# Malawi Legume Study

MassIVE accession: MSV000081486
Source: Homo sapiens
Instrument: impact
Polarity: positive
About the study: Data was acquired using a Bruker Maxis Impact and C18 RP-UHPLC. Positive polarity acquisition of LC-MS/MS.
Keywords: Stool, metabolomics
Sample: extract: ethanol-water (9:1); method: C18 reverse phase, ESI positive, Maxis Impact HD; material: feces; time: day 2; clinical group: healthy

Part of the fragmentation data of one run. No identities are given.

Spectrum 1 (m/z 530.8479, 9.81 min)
> 84.087 : 5
> 90.978 : 19
> 99.118 : 7
> 147.905 : 4
> 158.963 : 16
> 168.905 : 8
> 191.017 : 6
> 200.962 : 5
> 222.084 : 6
> 223.100 : 7
> 226.951 : 100
> 228.945 : 7
> 265.055 : 7
> 270.137 : 6
> 315.963 : 4
> 325.203 : 6
> 325.991 : 5
> 331.098 : 4
> 362.932 : 5
> 373.132 : 8
> 431.258 : 5
> 448.972 : 8
> 461.115 : 4
> 462.426 : 5
> 513.406 : 5
> 523.978 : 6
> 529.042 : 6
> 529.345 : 11

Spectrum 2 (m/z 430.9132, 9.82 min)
> 90.976 : 45
> 91.978 : 6
> 101.068 : 6
> 114.053 : 7
> 158.963 : 35
> 159.962 : 8
> 191.990 : 6
> 226.911 : 8
> 226.952 : 100
> 227.026 : 6
> 227.953 : 18
> 233.156 : 6
> 261.230 : 6
> 263.023 : 6
> 290.939 : 6
> 294.949 : 6
> 304.978 : 9
> 364.011 : 5
> 371.261 : 9
> 375.195 : 5
> 384.370 : 6
> 428.259 : 5
> 428.304 : 15
> 428.432 : 5
> 428.975 : 7
> 429.297 : 20
> 429.333 : 13
> 429.366 : 16

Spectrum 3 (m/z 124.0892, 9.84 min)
> 83.059 : 1
> 107.086 : 1
> 124.086 : 100

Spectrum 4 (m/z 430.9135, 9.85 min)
> 90.975 : 22
> 91.974 : 3
> 96.090 : 2
> 107.083 : 3
> 139.079 : 3
> 158.963 : 13
> 159.969 : 7
> 162.997 : 3
> 165.091 : 3
> 166.094 : 3
> 176.972 : 4
> 184.890 : 4
> 226.951 : 100
> 228.959 : 3
> 229.075 : 3
> 293.152 : 4
> 294.947 : 3
> 315.969 : 2
> 336.335 : 3
> 362.002 : 3
> 362.918 : 7
> 365.135 : 5
> 383.293 : 3
> 401.269 : 2
> 429.057 : 3
> 429.283 : 8
> 429.317 : 7
> 429.371 : 10

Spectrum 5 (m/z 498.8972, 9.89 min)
> 80.935 : 4
> 90.978 : 12
> 101.076 : 4
> 109.100 : 5
> 158.963 : 22
> 190.967 : 3
> 194.937 : 5
> 226.888 : 3
> 226.952 : 100
> 252.878 : 7
> 284.265 : 4
> 292.952 : 3
> 294.940 : 12
> 296.992 : 4
> 320.866 : 3
> 329.073 : 6
> 329.929 : 3
> 355.129 : 3
> 359.220 : 4
> 362.936 : 9
> 429.001 : 3
> 430.980 : 5
> 458.205 : 3
> 495.577 : 7
> 496.317 : 3
> 496.547 : 5
> 496.838 : 3
> 497.348 : 4

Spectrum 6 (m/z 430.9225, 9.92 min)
> 85.029 : 5
> 90.976 : 31
> 91.980 : 7
> 92.976 : 6
> 102.075 : 6
> 158.965 : 63
> 162.141 : 7
> 165.088 : 8
> 182.958 : 5
> 184.878 : 6
> 206.091 : 7
> 224.974 : 8
> 225.968 : 4
> 226.951 : 100
> 227.016 : 5
> 227.959 : 8
> 266.220 : 5
> 293.011 : 6
> 295.155 : 4
> 296.979 : 5
> 317.204 : 6
> 361.044 : 5
> 362.919 : 12
> 362.981 : 4
> 367.050 : 11
> 428.309 : 20
> 428.998 : 4
> 429.272 : 8

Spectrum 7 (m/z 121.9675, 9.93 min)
> 83.058 : 4
> 98.951 : 5
> 121.964 : 100

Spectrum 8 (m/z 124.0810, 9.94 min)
> 83.063 : 100

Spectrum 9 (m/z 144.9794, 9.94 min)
> 85.039 : 1
> 98.954 : 2
> 118.064 : 1
> 121.966 : 100
> 122.969 : 5
> 123.963 : 9
> 131.961 : 15
> 132.957 : 1
> 144.982 : 26

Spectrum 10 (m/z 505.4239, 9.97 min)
> 158.969 : 6
> 159.040 : 5
> 169.137 : 4
> 184.889 : 5
> 190.895 : 6
> 200.949 : 4
> 200.976 : 4
> 209.080 : 4
> 210.027 : 4
> 258.004 : 4
> 269.040 : 4
> 284.825 : 4
> 298.970 : 4
> 298.997 : 4
> 301.017 : 5
> 305.245 : 12
> 306.241 : 4
> 320.858 : 11
> 333.211 : 4
> 368.982 : 4
> 370.028 : 4
> 373.223 : 4
> 389.908 : 4
> 393.919 : 4
> 459.217 : 4
> 503.283 : 44
> 503.360 : 7
> 505.426 : 100

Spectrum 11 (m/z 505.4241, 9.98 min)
> 107.967 : 4
> 128.951 : 5
> 132.985 : 4
> 158.965 : 6
> 161.022 : 4
> 175.033 : 4
> 191.018 : 9
> 192.030 : 5
> 195.114 : 5
> 200.950 : 5
> 217.081 : 4
> 223.014 : 4
> 232.975 : 4
> 235.034 : 4
> 270.981 : 4
> 300.137 : 4
> 320.860 : 4
> 323.977 : 5
> 340.968 : 4
> 353.221 : 4
> 413.932 : 4
> 414.790 : 5
> 438.164 : 4
> 448.322 : 4
> 503.275 : 34
> 503.363 : 7
> 503.461 : 4
> 505.423 : 100

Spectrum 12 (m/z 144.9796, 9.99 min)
> 103.956 : 2
> 118.969 : 2
> 121.966 : 100
> 122.966 : 2
> 123.963 : 3
> 124.039 : 1
> 131.962 : 12
> 134.092 : 1
> 144.982 : 30

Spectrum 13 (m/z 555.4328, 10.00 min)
> 117.094 : 9
> 216.925 : 15
> 273.123 : 8
> 273.178 : 40
> 299.197 : 9
> 299.358 : 12
> 300.362 : 8
> 324.137 : 8
> 327.220 : 28
> 327.909 : 8
> 328.235 : 23
> 351.006 : 9
> 352.898 : 14
> 359.962 : 9
> 368.720 : 10
> 386.986 : 10
> 422.955 : 9
> 469.375 : 8
> 486.155 : 8
> 512.989 : 12
> 551.624 : 17
> 552.349 : 8
> 552.631 : 62
> 552.999 : 9
> 553.085 : 9
> 553.347 : 16
> 553.841 : 23
> 555.437 : 100

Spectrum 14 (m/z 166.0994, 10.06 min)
> 84.042 : 10
> 107.061 : 11
> 108.065 : 4
> 124.065 : 4
> 124.087 : 100
> 125.082 : 23
> 126.091 : 7
> 128.011 : 4
> 166.100 : 65

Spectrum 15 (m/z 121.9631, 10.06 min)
> 82.065 : 29
> 121.967 : 100

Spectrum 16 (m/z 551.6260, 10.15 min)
> 90.976 : 4
> 152.964 : 3
> 158.962 : 2
> 163.073 : 3
> 203.063 : 2
> 216.904 : 2
> 226.953 : 4
> 247.015 : 3
> 296.328 : 6
> 298.311 : 3
> 298.345 : 32
> 299.348 : 5
> 307.145 : 2
> 317.211 : 3
> 347.894 : 2
> 354.984 : 3
> 386.988 : 3
> 415.026 : 2
> 416.992 : 3
> 483.191 : 2
> 510.999 : 2
> 533.292 : 3
> 539.613 : 2
> 548.854 : 2
> 549.025 : 2
> 549.545 : 2
> 549.875 : 6
> 551.633 : 100

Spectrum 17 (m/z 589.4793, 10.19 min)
> 90.977 : 23
> 91.984 : 7
> 107.965 : 8
> 156.988 : 6
> 158.962 : 28
> 181.086 : 6
> 185.884 : 6
> 216.928 : 12
> 218.924 : 6
> 226.945 : 17
> 227.958 : 7
> 256.123 : 7
> 258.806 : 8
> 315.115 : 6
> 324.894 : 6
> 325.166 : 5
> 352.895 : 7
> 385.301 : 5
> 414.989 : 7
> 438.951 : 5
> 454.144 : 6
> 464.206 : 6
> 473.910 : 7
> 586.494 : 18
> 587.416 : 8
> 587.492 : 12
> 587.547 : 100
> 589.477 : 31

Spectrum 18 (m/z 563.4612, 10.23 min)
> 90.975 : 12
> 92.978 : 8
> 99.110 : 9
> 158.937 : 9
> 158.965 : 53
> 159.992 : 9
> 226.951 : 85
> 244.846 : 8
> 264.284 : 8
> 270.983 : 9
> 282.285 : 8
> 294.935 : 15
> 296.326 : 9
> 299.326 : 10
> 326.879 : 19
> 354.895 : 8
> 362.923 : 28
> 365.268 : 8
> 397.145 : 8
> 425.109 : 8
> 430.924 : 20
> 516.976 : 12
> 560.428 : 11
> 560.515 : 41
> 561.321 : 61
> 561.513 : 11
> 561.628 : 11
> 563.463 : 100

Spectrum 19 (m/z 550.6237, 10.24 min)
> 104.860 : 2
> 132.991 : 1
> 140.974 : 1
> 190.021 : 1
> 216.927 : 1
> 226.963 : 3
> 243.953 : 2
> 271.051 : 1
> 276.945 : 1
> 279.124 : 1
> 296.328 : 2
> 298.349 : 15
> 299.351 : 2
> 353.117 : 2
> 384.860 : 1
> 386.988 : 1
> 414.976 : 3
> 440.465 : 2
> 480.831 : 1
> 481.273 : 2
> 493.001 : 1
> 530.327 : 3
> 546.525 : 2
> 547.456 : 2
> 548.248 : 1
> 548.602 : 1
> 548.950 : 1
> 550.629 : 100

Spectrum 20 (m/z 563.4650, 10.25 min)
> 86.036 : 10
> 90.977 : 10
> 158.964 : 30
> 165.091 : 9
> 203.127 : 8
> 226.949 : 85
> 264.276 : 8
> 284.018 : 10
> 294.941 : 23
> 306.978 : 8
> 312.967 : 9
> 362.918 : 33
> 363.928 : 9
> 379.250 : 9
> 412.276 : 8
> 427.130 : 9
> 429.286 : 8
> 430.907 : 11
> 431.931 : 11
> 499.022 : 9
> 500.191 : 11
> 560.517 : 35
> 560.863 : 9
> 561.265 : 10
> 561.329 : 72
> 561.377 : 16
> 561.503 : 8
> 563.465 : 100

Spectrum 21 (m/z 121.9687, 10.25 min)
> 83.056 : 8
> 121.966 : 100

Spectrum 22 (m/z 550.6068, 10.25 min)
> 87.041 : 11
> 158.149 : 10
> 201.165 : 15
> 205.128 : 15
> 226.946 : 10
> 229.150 : 14
> 291.879 : 16
> 296.331 : 15
> 297.335 : 18
> 298.349 : 100
> 299.351 : 15
> 326.304 : 12
> 339.989 : 10
> 346.183 : 7
> 348.996 : 8
> 384.267 : 9
> 423.728 : 8
> 450.108 : 7
> 486.989 : 7
> 492.930 : 12
> 506.874 : 7
> 534.530 : 9
> 536.436 : 14
> 541.383 : 8
> 545.881 : 8
> 547.465 : 17
> 548.586 : 10

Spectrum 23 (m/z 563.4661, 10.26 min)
> 158.966 : 5
> 159.103 : 2
> 164.090 : 3
> 198.118 : 2
> 226.901 : 2
> 226.951 : 6
> 264.260 : 2
> 282.276 : 2
> 285.247 : 3
> 307.101 : 2
> 330.843 : 2
> 351.258 : 2
> 362.925 : 4
> 363.919 : 2
> 368.795 : 2
> 425.215 : 3
> 470.322 : 3
> 477.160 : 2
> 480.123 : 3
> 526.006 : 3
> 560.399 : 3
> 560.478 : 5
> 560.522 : 11
> 561.095 : 2
> 561.328 : 24
> 561.415 : 3
> 561.520 : 3
> 563.468 : 100

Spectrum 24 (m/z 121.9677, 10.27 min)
> 121.056 : 11
> 121.074 : 10
> 121.966 : 100
> 122.067 : 11
> 122.094 : 12

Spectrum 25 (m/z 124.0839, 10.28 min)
> 79.058 : 1
> 83.058 : 1
> 84.070 : 1
> 124.087 : 100

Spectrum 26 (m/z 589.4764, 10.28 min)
> 152.002 : 6
> 158.088 : 7
> 216.920 : 6
> 339.161 : 7
> 368.929 : 6
> 521.436 : 6
> 556.712 : 7
> 585.549 : 6
> 586.431 : 5
> 587.543 : 51
> 589.483 : 100

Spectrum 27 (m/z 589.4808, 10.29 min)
> 101.067 : 4
> 213.049 : 3
> 285.094 : 3
> 303.235 : 3
> 340.284 : 3
> 393.050 : 5
> 397.184 : 3
> 421.257 : 3
> 426.394 : 3
> 506.896 : 3
> 523.268 : 4
> 526.006 : 3
> 550.985 : 4
> 554.386 : 3
> 572.240 : 3
> 585.277 : 3
> 585.852 : 4
> 586.284 : 5
> 586.448 : 4
> 587.547 : 45
> 589.481 : 100

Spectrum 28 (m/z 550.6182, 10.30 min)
> 95.088 : 11
> 103.982 : 12
> 121.106 : 13
> 226.902 : 14
> 247.033 : 15
> 251.129 : 13
> 267.087 : 10
> 284.164 : 12
> 296.306 : 14
> 298.308 : 8
> 298.346 : 100
> 299.351 : 9
> 300.704 : 8
> 309.291 : 11
> 357.191 : 9
> 380.900 : 12
> 385.304 : 11
> 392.884 : 18
> 393.223 : 11
> 411.165 : 10
> 457.109 : 20
> 482.995 : 9
> 507.337 : 9
> 524.270 : 8
> 546.670 : 13

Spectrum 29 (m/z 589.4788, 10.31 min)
> 90.975 : 6
> 91.980 : 6
> 113.106 : 7
> 135.076 : 7
> 149.135 : 5
> 193.156 : 5
> 205.028 : 4
> 212.128 : 4
> 216.925 : 5
> 226.942 : 10
> 284.837 : 7
> 315.148 : 4
> 341.408 : 7
> 354.395 : 6
> 421.890 : 4
> 460.855 : 5
> 467.344 : 4
> 494.896 : 7
> 502.465 : 5
> 518.915 : 7
> 521.211 : 7
> 550.992 : 4
> 565.388 : 4
> 566.863 : 8
> 587.391 : 5
> 587.484 : 6
> 587.548 : 100
> 589.483 : 96

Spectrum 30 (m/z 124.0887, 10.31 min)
> 82.063 : 1
> 83.058 : 2
> 115.963 : 1
> 124.087 : 100

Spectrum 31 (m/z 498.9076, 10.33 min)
> 90.976 : 19
> 107.969 : 6
> 133.978 : 6
> 158.962 : 32
> 159.968 : 8
> 178.964 : 8
> 191.037 : 5
> 226.905 : 7
> 226.952 : 100
> 234.012 : 5
> 291.154 : 7
> 294.935 : 17
> 294.968 : 7
> 320.844 : 6
> 331.025 : 5
> 353.168 : 8
> 358.950 : 6
> 362.888 : 6
> 362.927 : 9
> 363.937 : 6
> 383.144 : 5
> 430.977 : 7
> 443.001 : 7
> 459.119 : 6
> 496.321 : 17
> 496.395 : 6
> 496.560 : 6
> 497.325 : 7

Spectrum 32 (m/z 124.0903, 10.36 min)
> 83.054 : 2
> 124.087 : 100

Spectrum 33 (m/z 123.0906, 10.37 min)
> 83.059 : 3
> 123.091 : 100

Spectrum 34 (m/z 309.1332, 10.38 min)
> 90.973 : 8
> 165.056 : 7
> 172.976 : 8
> 199.123 : 9
> 251.093 : 12
> 259.985 : 7
> 275.162 : 7
> 291.165 : 7
> 307.177 : 18
> 307.280 : 6
> 309.132 : 100

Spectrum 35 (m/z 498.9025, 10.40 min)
> 90.957 : 5
> 90.976 : 10
> 140.067 : 5
> 158.966 : 16
> 163.004 : 8
> 168.033 : 3
> 183.073 : 3
> 197.037 : 4
> 226.920 : 6
> 226.953 : 100
> 233.026 : 4
> 237.024 : 4
> 259.128 : 5
> 309.024 : 4
> 329.126 : 7
> 340.058 : 4
> 352.986 : 4
> 362.938 : 13
> 362.995 : 4
> 386.991 : 3
> 399.238 : 3
> 430.912 : 5
> 431.869 : 4
> 495.591 : 3
> 495.820 : 3
> 496.228 : 4
> 496.432 : 3
> 497.387 : 3

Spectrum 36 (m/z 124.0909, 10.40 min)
> 83.059 : 100
